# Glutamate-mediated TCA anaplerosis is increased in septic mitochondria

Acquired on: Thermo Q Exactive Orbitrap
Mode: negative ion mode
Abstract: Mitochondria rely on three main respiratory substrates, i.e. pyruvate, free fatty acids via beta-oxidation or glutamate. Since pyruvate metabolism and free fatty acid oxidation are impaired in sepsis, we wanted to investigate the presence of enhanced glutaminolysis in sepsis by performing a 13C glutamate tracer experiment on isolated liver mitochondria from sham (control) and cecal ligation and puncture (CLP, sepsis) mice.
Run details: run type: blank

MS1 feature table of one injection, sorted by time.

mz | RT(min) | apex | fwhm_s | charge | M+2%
761.516 | 32.28 | 1.5e5 | 59 | - | -
881.514 | 32.29 | 1.8e5 | 25 | - | -
352.286 | 32.30 | 2.0e5 | 9 | - | -
842.589 | 32.31 | 1.5e6 | 201 | - | -
416.327 | 32.31 | 4.0e5 | 9 | - | -
874.751 | 32.31 | 3.8e5 | 8 | - | -
759.664 | 32.32 | 7.8e5 | 8 | 1 | -
125.097 | 32.32 | 7.4e5 | 8 | - | -
773.679 | 32.32 | 6.5e5 | 8 | 1 | 15
509.395 | 32.32 | 3.8e5 | 8 | 1 | -
788.543 | 32.32 | 3.5e5 | 109 | - | -
873.748 | 32.33 | 5.5e5 | 8 | - | -
831.701 | 32.33 | 2.9e5 | 8 | 1 | -
865.576 | 32.33 | 1.6e5 | 178 | - | -
486.429 | 32.33 | 1.2e5 | 10 | - | -
793.500 | 32.34 | 4.4e5 | 37 | - | -
575.440 | 32.34 | 3.3e5 | 21 | 1 | -
455.387 | 32.34 | 1.8e5 | 15 | - | -
90.734 | 32.34 | 1.4e5 | 116 | - | -
443.329 | 32.34 | 1.3e5 | 7 | - | -
972.832 | 32.34 | 1.2e5 | 16 | - | -
868.604 | 32.35 | 1.9e5 | 148 | - | -
386.235 | 32.35 | 1.4e5 | 10 | - | -
393.296 | 32.37 | 1.9e5 | 10 | - | -
323.154 | 32.38 | 5.7e5 | 9 | - | -
407.312 | 32.38 | 1.4e5 | 15 | - | -
383.176 | 32.39 | 8.6e5 | 9 | 1 | 10
836.534 | 32.39 | 4.1e5 | 52 | - | -
869.607 | 32.39 | 1.2e5 | 145 | - | -
958.816 | 32.40 | 1.4e5 | 16 | - | -
460.385 | 32.40 | 1.3e5 | 37 | - | -
346.287 | 32.42 | 5.7e5 | 9 | - | -
627.552 | 32.42 | 3.8e5 | 19 | 1 | -
443.387 | 32.42 | 1.8e5 | 12 | - | -
626.549 | 32.45 | 9.5e5 | 18 | - | -
463.392 | 32.45 | 1.3e5 | 26 | - | -
380.366 | 32.46 | 2.6e5 | 17 | - | -
489.279 | 32.46 | 1.3e5 | 6 | - | -
346.287 | 32.47 | 5.8e5 | 3 | - | -
299.260 | 32.47 | 4.8e5 | 9 | 1 | -
568.507 | 32.48 | 7.2e5 | 19 | 1 | -
459.382 | 32.48 | 4.0e5 | 35 | - | -
558.450 | 32.48 | 2.8e5 | 24 | - | -
393.295 | 32.48 | 2.3e5 | 19 | - | -
341.270 | 32.48 | 1.2e5 | 9 | - | -
415.319 | 32.49 | 2.2e5 | 10 | - | -
636.262 | 32.49 | 1.9e5 | 15 | - | -
297.255 | 32.49 | 1.7e5 | 11 | - | -
900.776 | 32.49 | 1.3e5 | 19 | - | -
527.445 | 32.50 | 3.2e5 | 18 | 1 | -
517.460 | 32.50 | 1.8e5 | 11 | 1 | -
346.287 | 32.53 | 6.5e5 | 3 | - | -
387.324 | 32.54 | 1.8e5 | 17 | - | -
371.329 | 32.54 | 1.7e5 | 12 | - | -
481.333 | 32.55 | 4.0e5 | 12 | - | -
864.572 | 32.55 | 2.9e5 | 188 | - | -
442.355 | 32.55 | 1.6e5 | 17 | - | -
267.245 | 32.56 | 2.3e5 | 18 | - | -
346.287 | 32.57 | 6.4e5 | 3 | - | -
469.403 | 32.57 | 2.3e5 | 7 | - | -
835.531 | 32.58 | 7.9e5 | 56 | - | -
824.578 | 32.58 | 4.8e5 | 196 | - | -
820.596 | 32.58 | 3.7e5 | 179 | - | -
765.526 | 32.58 | 2.4e5 | 200 | - | -
393.296 | 32.58 | 2.2e5 | 20 | - | -
213.075 | 32.58 | 1.5e5 | 6 | - | -
817.577 | 32.59 | 2.0e6 | 226 | - | -
407.312 | 32.59 | 1.8e5 | 17 | - | -
791.562 | 32.59 | 1.2e5 | 182 | - | -
395.366 | 32.61 | 3.8e5 | 20 | - | -
428.318 | 32.61 | 1.8e5 | 8 | - | -
341.282 | 32.61 | 1.2e5 | 8 | - | -
589.473 | 32.62 | 1.2e5 | 15 | - | -
413.376 | 32.63 | 3.5e5 | 11 | - | -
793.577 | 32.63 | 1.8e5 | 137 | - | -
397.381 | 32.63 | 1.4e5 | 9 | - | -
433.358 | 32.63 | 1.3e5 | 7 | - | -
349.242 | 32.63 | 1.2e5 | 6 | - | -
457.402 | 32.64 | 1.0e6 | 8 | 1 | -
534.465 | 32.64 | 1.4e5 | 18 | - | -
613.517 | 32.65 | 3.3e5 | 15 | 1 | 33
569.455 | 32.66 | 4.2e5 | 23 | - | -
790.558 | 32.66 | 2.3e5 | 196 | - | -
607.526 | 32.66 | 2.1e5 | 16 | - | -
213.075 | 32.66 | 1.7e5 | 5 | - | -
479.423 | 32.67 | 2.9e5 | 14 | - | -
888.565 | 32.67 | 1.4e5 | 44 | - | -
407.302 | 32.68 | 2.6e5 | 124 | - | -
407.312 | 32.68 | 1.8e5 | 9 | - | -
722.513 | 32.69 | 1.3e6 | 225 | - | -
335.221 | 32.69 | 3.1e5 | 7 | - | -
367.359 | 32.69 | 2.8e5 | 57 | - | -
720.497 | 32.70 | 3.1e5 | 207 | - | -
585.494 | 32.70 | 1.8e5 | 7 | - | -
570.458 | 32.70 | 1.4e5 | 16 | - | -
464.333 | 32.71 | 5.0e5 | 187 | - | -
467.460 | 32.71 | 1.5e5 | 16 | - | -
545.410 | 32.71 | 1.5e5 | 17 | - | -
323.221 | 32.71 | 1.3e5 | 10 | - | -
447.352 | 32.71 | 1.3e5 | 21 | - | -
698.441 | 32.71 | 1.2e5 | 123 | - | -
321.292 | 32.72 | 1.1e6 | 24 | 1 | -
606.523 | 32.73 | 4.7e5 | 21 | - | -
528.484 | 32.73 | 2.6e5 | 16 | - | -
503.436 | 32.73 | 1.4e5 | 13 | - | -
156.140 | 32.73 | 1.2e5 | 15 | - | -
803.104 | 32.74 | 1.6e5 | 123 | - | -
542.455 | 32.76 | 2.9e5 | 35 | - | -
465.326 | 32.76 | 1.7e5 | 127 | - | -
527.481 | 32.77 | 8.3e5 | 16 | - | -
655.392 | 32.78 | 1.4e5 | 106 | - | -
867.591 | 32.79 | 3.1e5 | 195 | - | -
822.563 | 32.79 | 1.6e5 | 150 | - | -
682.574 | 32.80 | 3.1e5 | 15 | - | -
346.287 | 32.81 | 7.2e5 | 14 | - | -
610.481 | 32.81 | 3.6e5 | 19 | - | -
75.009 | 32.81 | 2.3e5 | 6 | - | -
453.416 | 32.81 | 1.7e5 | 21 | - | -
412.344 | 32.81 | 1.2e5 | 15 | - | -
763.586 | 32.82 | 2.4e5 | 150 | - | -
597.461 | 32.82 | 1.4e5 | 17 | - | -
594.486 | 32.83 | 2.0e6 | 22 | 1 | 8
683.578 | 32.83 | 1.5e5 | 14 | - | -
743.138 | 32.83 | 1.3e5 | 95 | - | -
452.412 | 32.84 | 4.7e5 | 22 | - | -
570.442 | 32.84 | 2.0e5 | 17 | - | -
213.075 | 32.84 | 1.4e5 | 8 | - | -
402.314 | 32.85 | 1.4e6 | 7 | 1 | 10
369.277 | 32.85 | 6.1e5 | 8 | 1 | -
369.313 | 32.85 | 1.3e5 | 19 | - | -
611.485 | 32.85 | 1.3e5 | 21 | - | -
841.576 | 32.86 | 8.9e5 | 223 | - | -
462.335 | 32.86 | 5.6e5 | 7 | 1 | -
530.468 | 32.86 | 1.3e5 | 133 | - | -
417.330 | 32.86 | 1.2e5 | 13 | - | -
297.281 | 32.87 | 3.5e5 | 19 | - | -
353.318 | 32.87 | 2.8e5 | 19 | 1 | -
721.500 | 32.87 | 1.8e5 | 115 | - | -
302.221 | 32.88 | 1.4e5 | 10 | - | -
698.513 | 32.89 | 2.2e5 | 161 | - | -
558.487 | 32.90 | 1.8e6 | 17 | 1 | 6
406.309 | 32.91 | 1.6e6 | 208 | 1 | 4
346.287 | 32.91 | 7.5e5 | 6 | 1 | -
301.218 | 32.91 | 5.4e5 | 10 | - | -
761.580 | 32.92 | 2.0e6 | 160 | - | -
819.593 | 32.92 | 1.3e6 | 200 | - | -
416.327 | 32.92 | 5.5e5 | 13 | - | -
529.464 | 32.92 | 3.5e5 | 136 | - | -
697.439 | 32.92 | 2.5e5 | 115 | - | -
742.539 | 32.92 | 1.8e5 | 114 | 1 | -
351.328 | 32.92 | 1.3e5 | 23 | - | -
463.329 | 32.93 | 2.1e6 | 195 | - | -
843.592 | 32.93 | 8.1e5 | 195 | 1 | -
723.516 | 32.93 | 6.4e5 | 199 | - | -
838.557 | 32.93 | 2.8e5 | 193 | - | -
544.471 | 32.93 | 1.2e5 | 30 | - | -
223.029 | 32.93 | 3.4e5 | 36 | - | -
507.373 | 32.93 | 3.3e5 | 117 | - | -
335.308 | 32.93 | 1.4e5 | 17 | - | -
714.507 | 32.93 | 1.3e5 | 166 | - | -
534.442 | 32.94 | 2.6e5 | 16 | - | -
863.560 | 32.94 | 2.0e5 | 53 | - | -
393.296 | 32.94 | 2.0e5 | 41 | - | -
407.311 | 32.94 | 1.7e5 | 12 | - | -
487.413 | 32.96 | 5.0e5 | 10 | 1 | -
557.492 | 32.96 | 1.4e5 | 21 | - | -
508.376 | 32.96 | 1.2e5 | 110 | - | -
573.494 | 32.97 | 1.4e5 | 8 | - | -
353.307 | 32.97 | 1.2e5 | 10 | - | -
311.296 | 32.98 | 2.3e6 | 20 | 1 | -
323.221 | 32.98 | 4.1e5 | 6 | 1 | -
149.010 | 32.99 | 2.0e5 | 24 | - | -
587.510 | 32.99 | 1.8e5 | 11 | - | -
213.075 | 32.99 | 1.7e5 | 2 | - | -
165.041 | 33.00 | 4.6e5 | 23 | - | -
239.060 | 33.01 | 2.9e5 | 30 | - | -
767.542 | 33.01 | 1.2e5 | 111 | - | -
953.116 | 33.01 | 1.2e5 | 99 | - | -
800.579 | 33.03 | 1.7e5 | 186 | 1 | -
818.590 | 33.04 | 2.5e6 | 206 | - | -
840.573 | 33.04 | 1.7e6 | 226 | - | -
762.584 | 33.04 | 9.1e5 | 151 | - | -
790.614 | 33.04 | 1.5e5 | 161 | - | -
764.522 | 33.05 | 5.1e5 | 191 | - | -
565.460 | 33.05 | 2.7e5 | 14 | - | -
346.287 | 33.06 | 7.4e5 | 12 | - | -
531.439 | 33.06 | 2.7e5 | 42 | - | -
839.561 | 33.06 | 1.6e5 | 178 | - | -
553.443 | 33.06 | 1.3e5 | 16 | - | -
578.492 | 33.08 | 5.7e5 | 16 | 1 | -
690.579 | 33.08 | 3.8e5 | 15 | 1 | -
347.281 | 33.08 | 1.6e5 | 99 | - | -
455.387 | 33.08 | 1.6e5 | 20 | - | -
341.270 | 33.08 | 1.3e5 | 7 | - | -
351.291 | 33.08 | 1.3e5 | 9 | - | -
525.421 | 33.09 | 7.0e5 | 17 | 1 | 31
552.440 | 33.09 | 3.1e5 | 17 | - | -
860.534 | 33.09 | 3.0e5 | 29 | - | -
396.219 | 33.09 | 1.9e5 | 10 | - | -
407.312 | 33.09 | 1.7e5 | 13 | - | -
554.528 | 33.09 | 1.5e5 | 12 | - | -
895.149 | 33.09 | 1.2e5 | 114 | - | -
498.411 | 33.10 | 2.9e5 | 14 | - | -
336.328 | 33.10 | 2.7e5 | 20 | 1 | -
693.553 | 33.10 | 1.9e5 | 15 | 1 | -
570.523 | 33.10 | 1.8e5 | 25 | - | -
396.350 | 33.11 | 2.7e5 | 18 | - | -
313.079 | 33.11 | 1.7e5 | 18 | - | -
739.510 | 33.11 | 1.2e5 | 187 | - | -
535.448 | 33.11 | 1.2e5 | 32 | - | -
413.376 | 33.12 | 3.3e5 | 11 | - | -
821.114 | 33.12 | 1.5e5 | 139 | - | -
301.218 | 33.15 | 4.9e5 | 8 | 1 | -
469.403 | 33.15 | 1.9e5 | 8 | - | -
747.564 | 33.15 | 1.6e5 | 132 | 1 | -
859.531 | 33.16 | 5.9e5 | 28 | - | -
303.234 | 33.16 | 3.4e5 | 9 | 1 | -
608.502 | 33.16 | 3.3e5 | 24 | - | -
792.574 | 33.16 | 3.1e5 | 156 | - | -
351.234 | 33.16 | 1.9e5 | 9 | - | -
602.504 | 33.16 | 1.5e5 | 16 | 1 | -
884.533 | 33.17 | 7.0e5 | 36 | - | -
629.523 | 33.17 | 1.6e5 | 16 | - | -
295.265 | 33.18 | 1.8e5 | 16 | - | -
439.285 | 33.18 | 1.5e5 | 42 | - | -
556.471 | 33.19 | 1.3e5 | 27 | - | -
279.234 | 33.21 | 3.1e6 | 2 | - | -
346.287 | 33.21 | 5.8e5 | 7 | 1 | -
861.546 | 33.22 | 1.1e6 | 45 | - | -
514.461 | 33.22 | 2.0e5 | 15 | - | -
609.506 | 33.22 | 1.3e5 | 21 | - | -
732.066 | 33.22 | 1.2e5 | 103 | - | -
883.530 | 33.22 | 1.3e6 | 42 | - | -
894.152 | 33.22 | 1.5e5 | 88 | - | -
506.380 | 33.25 | 1.6e6 | 165 | - | -
833.515 | 33.25 | 8.2e5 | 27 | 1 | -
862.549 | 33.25 | 6.2e5 | 40 | - | -
745.501 | 33.25 | 4.3e5 | 33 | - | -
771.517 | 33.26 | 5.5e5 | 63 | 1 | -
361.237 | 33.28 | 6.3e5 | 9 | 1 | -
857.515 | 33.29 | 1.4e6 | 24 | - | -
366.347 | 33.29 | 3.3e5 | 36 | - | -
611.509 | 33.29 | 2.7e5 | 8 | 1 | -
844.583 | 33.29 | 1.6e5 | 51 | - | -
539.481 | 33.29 | 1.5e5 | 26 | - | -
407.312 | 33.29 | 1.5e5 | 13 | - | -
508.351 | 33.30 | 2.4e5 | 42 | - | -
888.553 | 33.30 | 1.6e5 | 34 | - | -
863.595 | 33.30 | 1.3e5 | 55 | - | -
786.527 | 33.31 | 1.4e6 | 55 | 1 | -
512.453 | 33.31 | 2.5e5 | 33 | - | -
381.261 | 33.31 | 2.3e5 | 66 | - | -
353.343 | 33.31 | 1.7e5 | 38 | - | -
600.496 | 33.31 | 1.6e5 | 31 | - | -
625.525 | 33.31 | 1.6e5 | 8 | 1 | -
725.593 | 33.31 | 1.3e5 | 9 | - | -
394.264 | 33.31 | 1.2e5 | 51 | - | -
150.002 | 33.32 | 2.0e5 | 19 | - | -
886.549 | 33.33 | 2.5e6 | 41 | 1 | -
748.520 | 33.33 | 6.6e5 | 38 | 1 | -
483.329 | 33.33 | 1.6e5 | 45 | - | -
858.518 | 33.34 | 6.8e5 | 24 | - | -
820.519 | 33.34 | 2.2e5 | 37 | - | -
395.366 | 33.34 | 1.6e5 | 14 | - | -
500.453 | 33.35 | 2.9e5 | 44 | - | -
554.492 | 33.35 | 1.8e5 | 76 | - | -
433.358 | 33.37 | 4.2e5 | 9 | 1 | 37
397.381 | 33.37 | 2.9e5 | 8 | 1 | -
457.402 | 33.38 | 2.0e6 | 13 | 1 | 4
795.517 | 33.38 | 1.7e5 | 49 | - | -
379.370 | 33.38 | 1.6e5 | 8 | - | -
371.329 | 33.38 | 1.3e5 | 8 | - | -
224.166 | 33.38 | 1.2e5 | 118 | - | -
590.468 | 33.39 | 1.2e5 | 40 | - | -
747.517 | 33.40 | 1.6e6 | 39 | - | -
811.530 | 33.40 | 1.6e6 | 50 | 1 | -
365.343 | 33.40 | 1.3e6 | 37 | - | -
346.287 | 33.40 | 6.4e5 | 8 | - | -
526.460 | 33.41 | 7.0e5 | 13 | 1 | -
740.523 | 33.41 | 3.1e5 | 192 | - | -
862.593 | 33.41 | 2.4e5 | 76 | - | -
893.151 | 33.41 | 2.1e5 | 118 | - | -
601.537 | 33.41 | 1.5e5 | 31 | - | -
98.398 | 33.41 | 1.5e5 | 38 | - | -
213.075 | 33.41 | 1.4e5 | 5 | - | -
267.245 | 33.42 | 2.1e5 | 16 | - | -
695.312 | 33.43 | 2.2e6 | 8 | 1 | 10
698.286 | 33.43 | 1.7e5 | 8 | - | -
863.557 | 33.43 | 1.3e5 | 22 | - | -
355.297 | 33.44 | 2.3e6 | 8 | 1 | -
443.387 | 33.44 | 4.8e5 | 12 | 1 | -
407.312 | 33.44 | 1.5e5 | 12 | - | -
346.287 | 33.46 | 7.7e5 | 6 | - | -
789.611 | 33.47 | 2.6e5 | 152 | - | -
213.075 | 33.47 | 1.7e5 | 4 | - | -
967.546 | 33.47 | 1.6e5 | 35 | - | -
825.582 | 33.48 | 2.8e5 | 186 | - | -
507.382 | 33.48 | 2.7e5 | 160 | - | -
576.241 | 33.48 | 1.3e5 | 28 | - | -
511.450 | 33.49 | 7.3e5 | 35 | - | -
299.271 | 33.49 | 2.5e5 | 16 | - | -
774.536 | 33.49 | 1.4e5 | 48 | - | -
819.516 | 33.50 | 4.5e5 | 34 | - | -
600.533 | 33.50 | 3.7e5 | 38 | - | -
597.578 | 33.50 | 2.5e5 | 19 | - | -
731.066 | 33.50 | 1.6e5 | 95 | - | -
212.980 | 33.50 | 1.2e5 | 64 | - | -
528.476 | 33.50 | 4.1e5 | 36 | 1 | -
622.516 | 33.51 | 2.5e5 | 21 | - | -
766.539 | 33.51 | 2.1e5 | 81 | - | -
468.455 | 33.51 | 1.4e5 | 27 | - | -
614.512 | 33.52 | 3.3e5 | 48 | - | -
75.009 | 33.52 | 2.6e5 | 40 | - | -
613.517 | 33.52 | 1.8e5 | 20 | - | -
403.308 | 33.53 | 7.7e5 | 120 | - | -
516.220 | 33.53 | 1.5e5 | 28 | - | -
575.240 | 33.54 | 3.4e5 | 30 | - | -
582.478 | 33.54 | 2.2e5 | 35 | 1 | 36
428.387 | 33.54 | 2.2e5 | 21 | - | -
607.554 | 33.55 | 2.0e5 | 21 | 1 | -
407.312 | 33.55 | 1.7e5 | 10 | - | -
213.075 | 33.55 | 1.5e5 | 8 | - | -
346.287 | 33.56 | 7.7e5 | 6 | 1 | -
596.575 | 33.56 | 6.3e5 | 19 | - | -
515.219 | 33.56 | 5.5e5 | 28 | - | -
369.302 | 33.56 | 1.4e5 | 17 | - | -
549.403 | 33.56 | 1.4e5 | 31 | - | -
538.413 | 33.57 | 1.9e5 | 21 | - | -
609.496 | 33.58 | 1.9e5 | 23 | - | -
607.526 | 33.59 | 8.0e5 | 34 | 1 | -
523.486 | 33.59 | 5.9e5 | 21 | 1 | -
615.516 | 33.59 | 1.4e5 | 32 | - | -
393.295 | 33.61 | 2.1e5 | 8 | - | -
746.511 | 33.61 | 2.0e5 | 45 | - | -
606.523 | 33.62 | 2.0e6 | 33 | - | -
339.234 | 33.62 | 1.8e5 | 9 | - | -
742.539 | 33.62 | 1.4e5 | 11 | - | -
845.607 | 33.63 | 2.3e5 | 146 | - | -
407.312 | 33.63 | 1.9e5 | 4 | - | -
267.234 | 33.64 | 1.0e6 | 12 | 1 | -
445.355 | 33.65 | 1.7e6 | 118 | 1 | 4
455.423 | 33.65 | 3.5e5 | 9 | 1 | -
832.508 | 33.66 | 1.9e5 | 37 | - | -
584.356 | 33.66 | 1.3e5 | 100 | - | -
523.333 | 33.67 | 2.7e5 | 40 | 1 | -
455.387 | 33.67 | 1.6e5 | 20 | - | -
473.402 | 33.68 | 1.9e5 | 48 | - | -
485.397 | 33.68 | 1.7e5 | 20 | - | -
486.429 | 33.68 | 1.2e5 | 14 | - | -
596.538 | 33.69 | 2.7e5 | 21 | - | -
517.460 | 33.69 | 1.5e5 | 17 | - | -
332.268 | 33.69 | 1.3e5 | 41 | - | -
540.440 | 33.69 | 1.2e5 | 41 | - | -
499.449 | 33.70 | 9.0e5 | 43 | - | -
598.518 | 33.71 | 1.9e5 | 25 | - | -
741.526 | 33.71 | 1.7e5 | 155 | - | -
621.522 | 33.72 | 3.2e5 | 23 | - | -
460.331 | 33.72 | 1.7e5 | 19 | - | -
223.029 | 33.73 | 3.2e5 | 11 | - | -
491.361 | 33.73 | 2.1e5 | 100 | - | -
239.060 | 33.73 | 2.1e5 | 13 | - | -
301.218 | 33.73 | 2.1e5 | 34 | - | -
407.312 | 33.73 | 1.8e5 | 10 | - | -
561.502 | 33.73 | 1.6e5 | 19 | - | -
583.354 | 33.74 | 3.5e5 | 199 | - | -
605.465 | 33.74 | 2.0e5 | 38 | - | -
333.265 | 33.74 | 1.5e5 | 37 | - | -
459.328 | 33.75 | 4.6e5 | 23 | - | -
346.287 | 33.79 | 7.2e5 | 5 | - | -
393.296 | 33.79 | 2.4e5 | 10 | - | -
123.012 | 33.79 | 2.2e5 | 44 | - | -
395.366 | 33.79 | 1.7e5 | 28 | - | -
108.996 | 33.80 | 2.1e5 | 26 | - | -
117.056 | 33.80 | 1.2e5 | 31 | - | -
393.295 | 33.82 | 2.2e5 | 6 | - | -
527.444 | 33.82 | 1.4e5 | 27 | - | -
742.539 | 33.82 | 1.3e5 | 14 | - | -
552.476 | 33.85 | 1.6e5 | 11 | - | -
341.318 | 33.87 | 1.5e5 | 15 | - | -
346.287 | 33.88 | 6.2e5 | 5 | - | -
112.052 | 33.88 | 5.1e5 | 430 | - | -
407.312 | 33.88 | 1.4e5 | 10 | - | -
413.272 | 33.89 | 1.8e5 | 27 | - | -
505.395 | 33.89 | 1.7e5 | 33 | 1 | -
491.379 | 33.91 | 3.1e5 | 26 | - | -
435.316 | 33.91 | 2.1e5 | 28 | - | -
283.256 | 33.91 | 1.3e5 | 10 | - | -
766.538 | 33.91 | 1.3e5 | 7 | - | -
578.492 | 33.93 | 1.2e5 | 20 | - | -
346.287 | 33.94 | 4.3e5 | 6 | - | -
337.237 | 33.95 | 4.1e5 | 32 | 1 | -
615.540 | 33.95 | 2.8e5 | 15 | - | -
393.296 | 33.95 | 1.8e5 | 9 | - | -
213.075 | 33.96 | 1.7e5 | 34 | - | -
898.574 | 33.96 | 1.4e5 | 45 | - | -
308.149 | 33.98 | 1.2e5 | 32 | - | -
393.297 | 33.98 | 1.2e5 | 8 | - | -
96.960 | 33.99 | 1.6e6 | 41 | - | -
283.257 | 33.99 | 1.9e5 | 12 | - | -
629.556 | 33.99 | 1.6e5 | 12 | 1 | -
